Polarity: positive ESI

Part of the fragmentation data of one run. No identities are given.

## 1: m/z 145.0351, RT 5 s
{56.9652, 4.0%},{62.9294, 3.3%},{71.0494, 4.4%},{81.0337, 1.7%},{83.0130, 1.0%},{84.9598, 100.0%},{85.0285, 2.8%},{85.9630, 2.1%},{97.0076, 5.2%},{98.0964, 1.6%},{99.0440, 15.8%},{100.1118, 1.0%},{102.9702, 28.5%},{103.9556, 1.3%},{104.0087, 1.1%},{116.9719, 1.2%},{116.9974, 1.3%},{118.9675, 2.3%},{120.9808, 15.7%},{121.9661, 17.1%},{122.0192, 67.1%},{123.0227, 1.1%},{127.0390, 3.7%},{135.0076, 2.1%},{138.9912, 1.8%}

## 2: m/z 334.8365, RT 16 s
{80.9480, 100.0%},{82.9450, 46.6%},{90.9766, 27.1%},{96.9218, 20.3%},{98.9189, 4.9%},{135.0027, 5.7%},{136.0481, 2.3%},{140.9033, 2.0%},{143.0313, 1.9%},{148.9355, 1.6%},{150.0136, 1.8%},{150.9768, 29.3%},{154.0587, 1.5%},{160.0345, 5.1%},{162.0502, 5.8%},{164.9204, 1.3%},{176.0407, 1.3%},{198.8620, 3.1%},{206.8938, 2.3%},{207.0148, 1.4%},{208.8906, 5.6%},{213.9924, 1.1%},{214.0510, 2.8%},{216.9225, 7.1%},{218.9198, 3.5%},{218.9892, 1.7%},{219.0275, 1.1%},{219.0844, 2.8%}

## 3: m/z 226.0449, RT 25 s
{56.9653, 25.9%},{62.9821, 8.1%},{69.0342, 4.4%},{70.0651, 4.3%},{90.9768, 35.3%},{96.0624, 5.4%},{104.9922, 93.2%},{107.0703, 11.9%},{116.9923, 6.6%},{130.9815, 8.8%},{134.0604, 5.8%},{151.9236, 5.2%},{156.9978, 11.5%},{158.9772, 7.8%},{158.9960, 8.5%},{159.0321, 5.2%},{161.0121, 9.9%},{167.0318, 25.2%},{169.0108, 5.3%},{177.0065, 8.6%},{179.0229, 24.8%},{184.9921, 5.9%},{197.0327, 8.3%},{203.0213, 7.1%},{208.0972, 5.6%},{209.0420, 6.0%},{226.0455, 100.0%}

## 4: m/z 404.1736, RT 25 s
{58.0656, 35.5%},{60.0812, 4.9%},{127.0322, 12.8%},{158.0580, 6.3%},{164.9202, 23.2%},{172.0897, 37.6%},{175.0864, 42.7%},{185.0982, 12.7%},{193.8484, 5.7%},{217.0116, 6.9%},{251.1052, 6.3%},{284.0288, 21.3%},{284.0839, 44.8%},{285.0868, 6.1%},{301.1105, 27.1%},{301.1501, 5.9%},{301.8556, 5.9%},{317.1044, 10.8%},{345.1048, 6.4%},{360.1855, 100.0%},{361.1926, 7.5%},{404.1727, 10.9%}

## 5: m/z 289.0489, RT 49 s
{56.9652, 6.2%},{84.9599, 7.5%},{90.9767, 5.8%},{132.0808, 1.9%},{174.0223, 5.3%},{192.0328, 10.4%},{206.0489, 1.7%},{210.0446, 1.5%},{215.0497, 7.5%},{217.0648, 18.9%},{220.9050, 1.1%},{222.0436, 1.0%},{227.2010, 4.6%},{233.0597, 3.7%},{235.0746, 9.7%},{237.9081, 4.2%},{243.0444, 6.0%},{248.8994, 1.6%},{261.0543, 100.0%},{262.0572, 5.1%},{266.9128, 1.2%},{279.0647, 39.7%},{280.0686, 1.7%},{289.0505, 1.6%}

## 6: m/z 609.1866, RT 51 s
{53.9174, 2.7%},{102.9233, 3.9%},{231.8408, 3.9%},{243.0420, 6.5%},{259.0735, 6.0%},{261.0293, 6.5%},{261.0547, 100.0%},{279.0642, 37.9%},{280.0663, 5.7%},{303.0645, 46.2%},{304.0665, 3.5%},{315.0653, 17.4%},{405.0958, 6.3%},{447.1334, 24.4%},{516.2144, 4.2%}

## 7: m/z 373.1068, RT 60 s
{56.9653, 3.0%},{63.9537, 1.8%},{83.9360, 2.0%},{116.9243, 2.0%},{132.9490, 2.2%},{152.8175, 2.2%},{174.0229, 2.8%},{175.0340, 11.0%},{192.0326, 11.2%},{206.0483, 3.3%},{215.0493, 10.0%},{217.0649, 20.7%},{220.9052, 8.5%},{221.8846, 2.4%},{233.9595, 5.0%},{235.0758, 13.3%},{238.9157, 2.8%},{243.0438, 4.6%},{243.1085, 2.4%},{261.0546, 100.0%},{262.0575, 8.6%},{279.0652, 37.0%},{280.0681, 2.8%},{363.0176, 4.2%},{373.1077, 4.9%}

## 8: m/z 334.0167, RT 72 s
{178.0174, 8.7%},{180.0334, 10.9%},{196.0277, 7.8%},{198.0436, 21.3%},{206.0118, 20.8%},{224.0230, 100.0%},{242.0335, 10.6%},{269.9734, 5.8%},{287.9847, 90.8%},{305.9956, 34.9%}

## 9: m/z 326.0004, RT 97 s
{101.9187, 3.1%},{116.9687, 3.3%},{183.1013, 3.8%},{205.0175, 17.0%},{223.0279, 100.0%},{226.9170, 3.5%},{241.0387, 38.3%},{247.1195, 7.0%},{274.9068, 15.9%},{292.9168, 4.1%},{298.9353, 6.0%},{302.9841, 46.4%},{320.9955, 26.1%}

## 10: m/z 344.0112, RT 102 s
{83.9455, 4.9%},{89.0600, 6.2%},{92.8667, 5.1%},{105.0337, 8.3%},{132.8290, 5.4%},{148.8226, 5.3%},{187.0096, 6.0%},{223.0276, 100.0%},{232.9286, 13.1%},{238.2753, 6.5%},{241.0388, 31.9%},{250.9386, 9.5%},{257.0156, 5.9%},{268.1840, 6.0%},{274.9030, 5.7%},{302.9853, 55.7%},{320.9955, 39.9%}

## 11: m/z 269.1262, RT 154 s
{59.0403, 5.5%},{60.0665, 4.3%},{68.9462, 4.7%},{80.9483, 6.0%},{84.9599, 5.6%},{87.0442, 6.8%},{123.0416, 8.5%},{134.8241, 5.9%},{181.0844, 10.8%},{190.1226, 24.5%},{196.1122, 26.5%},{209.0826, 9.1%},{224.1072, 100.0%},{241.1332, 30.6%},{252.1021, 39.8%},{269.1289, 91.8%}

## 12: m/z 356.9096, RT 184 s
{80.9478, 4.4%},{82.9447, 3.2%},{90.9766, 100.0%},{133.0870, 3.3%},{220.9348, 67.1%},{288.9211, 25.1%},{291.1360, 4.0%}

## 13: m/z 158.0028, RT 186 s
{55.9348, 28.1%},{56.9652, 6.8%},{72.9373, 4.7%},{73.9450, 1.1%},{78.9973, 4.6%},{84.9599, 1.0%},{88.1122, 1.1%},{88.9684, 6.6%},{90.9476, 7.1%},{90.9767, 4.6%},{95.0857, 1.2%},{97.0076, 39.0%},{97.9912, 2.3%},{102.0550, 1.2%},{102.0913, 1.3%},{106.9919, 34.2%},{107.9505, 5.4%},{108.9582, 1.4%},{111.9687, 2.6%},{112.0755, 2.2%},{112.1121, 2.6%},{114.9716, 1.3%},{115.9639, 3.2%},{116.0024, 1.8%},{125.0025, 100.0%},{125.9609, 7.5%},{128.9507, 24.7%},{129.9784, 2.0%},{135.9452, 13.7%},{146.9612, 22.2%},{148.0180, 1.1%},{153.9557, 11.8%}

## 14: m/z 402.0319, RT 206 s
{89.0600, 1.6%},{213.0073, 1.9%},{232.9290, 5.5%},{250.9389, 5.3%},{268.9533, 1.0%},{273.2021, 1.2%},{299.0595, 12.8%},{317.0689, 8.7%},{318.0717, 1.3%},{333.0639, 4.1%},{340.9648, 1.1%},{361.0056, 18.0%},{379.0160, 100.0%},{380.0191, 7.8%},{397.0264, 5.9%},{402.0330, 1.4%}

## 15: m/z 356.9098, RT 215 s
{80.9480, 3.7%},{90.9766, 100.0%},{158.9649, 3.8%},{216.9814, 2.8%},{220.9350, 49.9%},{286.7829, 3.0%},{288.9211, 17.7%},{293.0355, 2.9%}

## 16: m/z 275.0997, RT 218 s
{58.9610, 1.4%},{84.0529, 1.2%},{84.9597, 6.5%},{95.8678, 1.0%},{99.9871, 2.4%},{117.9979, 4.6%},{123.0804, 1.5%},{136.0081, 1.3%},{139.0477, 17.3%},{149.0599, 2.0%},{176.9387, 1.8%},{210.9507, 11.7%},{211.9836, 1.7%},{222.9425, 1.8%},{228.9609, 7.4%},{232.9282, 8.4%},{233.9319, 1.6%},{243.0989, 6.6%},{250.9387, 4.9%},{255.0808, 1.2%},{275.0996, 100.0%}

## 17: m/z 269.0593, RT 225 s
{77.9332, 3.7%},{99.0445, 4.6%},{105.0690, 3.5%},{109.0647, 4.3%},{190.9139, 3.9%},{192.0319, 5.3%},{246.0438, 100.0%},{264.0542, 32.6%}

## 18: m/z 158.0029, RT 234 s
{55.9349, 29.4%},{56.9652, 12.0%},{57.0704, 1.6%},{72.9375, 4.4%},{73.9454, 1.2%},{78.9973, 4.6%},{84.0810, 1.1%},{84.9599, 1.2%},{88.9685, 5.3%},{89.9398, 1.3%},{90.9475, 5.6%},{90.9767, 10.4%},{97.0076, 38.1%},{97.0647, 1.6%},{97.9914, 1.2%},{98.0603, 1.2%},{102.0915, 4.9%},{106.9919, 34.6%},{107.9505, 3.9%},{108.9584, 1.6%},{111.9682, 1.3%},{112.0757, 2.0%},{112.1122, 3.9%},{114.9715, 3.2%},{115.9636, 1.5%},{117.9594, 1.6%},{123.9460, 1.0%},{125.0025, 100.0%},{125.9611, 7.6%},{128.9507, 27.3%},{129.9788, 1.3%},{135.9453, 13.7%},{146.9614, 19.8%},{148.0183, 1.6%},{153.9559, 11.4%},{158.0035, 1.1%}

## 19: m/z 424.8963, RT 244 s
{63.0107, 2.5%},{90.9766, 100.0%},{155.0211, 3.5%},{203.0538, 6.4%},{220.9348, 63.7%},{282.2306, 3.6%},{288.9214, 34.7%},{293.2620, 3.4%},{414.9798, 3.8%}

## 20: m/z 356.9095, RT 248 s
{50.9709, 1.4%},{58.0657, 4.1%},{83.0920, 1.7%},{90.9766, 100.0%},{121.1016, 1.8%},{122.9673, 1.9%},{131.9546, 1.7%},{140.1433, 4.1%},{158.9640, 4.4%},{185.0421, 2.0%},{208.0465, 2.4%},{220.9345, 56.4%},{260.1239, 2.4%},{288.9209, 19.1%},{306.0736, 2.5%},{330.6979, 2.2%}

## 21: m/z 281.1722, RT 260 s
{82.9450, 10.7%},{84.9595, 3.3%},{90.9764, 7.4%},{216.9517, 5.8%},{217.9499, 1.7%},{234.9610, 11.0%},{244.1308, 1.5%},{253.7676, 1.7%},{260.0834, 1.5%},{281.1716, 100.0%}

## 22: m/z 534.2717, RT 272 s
{64.9777, 6.7%},{68.8940, 3.5%},{68.8977, 3.8%},{118.0548, 4.2%},{134.1689, 4.2%},{169.8008, 4.5%},{194.9348, 7.0%},{262.9227, 8.3%},{269.1129, 4.5%},{411.2223, 5.3%},{429.2315, 21.4%},{447.2430, 80.5%},{448.2448, 9.5%},{465.2526, 100.0%},{466.2544, 21.0%},{493.2475, 5.9%},{511.2556, 20.1%},{523.6387, 4.9%}

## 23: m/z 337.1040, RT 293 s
{80.9479, 6.1%},{90.9767, 10.6%},{140.0688, 6.6%},{150.0686, 6.0%},{232.9274, 10.5%},{286.2574, 7.9%},{337.1024, 100.0%}

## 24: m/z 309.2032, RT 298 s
{59.0495, 5.4%},{79.8690, 6.1%},{81.0701, 6.4%},{90.9768, 6.7%},{133.0197, 7.3%},{164.0019, 5.7%},{286.9315, 8.8%},{288.9466, 6.4%},{294.2653, 6.2%},{299.1775, 6.5%},{309.2014, 100.0%}

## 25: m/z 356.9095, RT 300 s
{61.0396, 1.2%},{80.9479, 2.0%},{90.9766, 100.0%},{101.0959, 1.1%},{158.9633, 1.9%},{220.9346, 57.1%},{288.9221, 17.4%}

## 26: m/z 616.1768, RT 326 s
{59.0496, 1.5%},{498.1501, 11.7%},{499.1556, 1.8%},{543.1495, 1.2%},{557.1641, 49.8%},{558.1671, 11.2%},{616.1774, 100.0%}

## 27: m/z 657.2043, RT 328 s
{182.7776, 1.0%},{384.3465, 1.0%},{498.1494, 5.3%},{523.0692, 1.1%},{541.7586, 1.0%},{557.1633, 26.1%},{558.1671, 5.1%},{594.4836, 1.3%},{616.1775, 100.0%},{617.1799, 20.6%}

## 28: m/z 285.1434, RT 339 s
{54.9766, 1.8%},{57.0703, 1.8%},{62.9821, 100.0%},{79.9588, 1.9%},{80.9480, 11.7%},{88.9971, 3.5%},{104.9923, 9.8%},{113.0601, 2.2%},{119.0493, 12.7%},{132.9874, 4.4%},{137.0594, 2.1%},{167.9713, 1.8%},{218.9757, 2.4%},{249.1849, 3.1%},{285.1435, 96.2%}

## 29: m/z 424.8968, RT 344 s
{80.9483, 2.8%},{90.9767, 100.0%},{158.9655, 2.5%},{220.9347, 68.6%},{288.9215, 37.7%},{346.6730, 1.7%}

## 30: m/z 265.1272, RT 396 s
{62.9822, 34.6%},{90.9766, 36.5%},{91.0547, 6.8%},{96.9944, 5.8%},{98.9756, 7.6%},{116.9858, 7.4%},{117.9792, 5.5%},{119.0495, 12.9%},{128.9538, 14.2%},{129.9876, 100.0%},{135.0028, 35.3%},{200.1850, 6.5%}
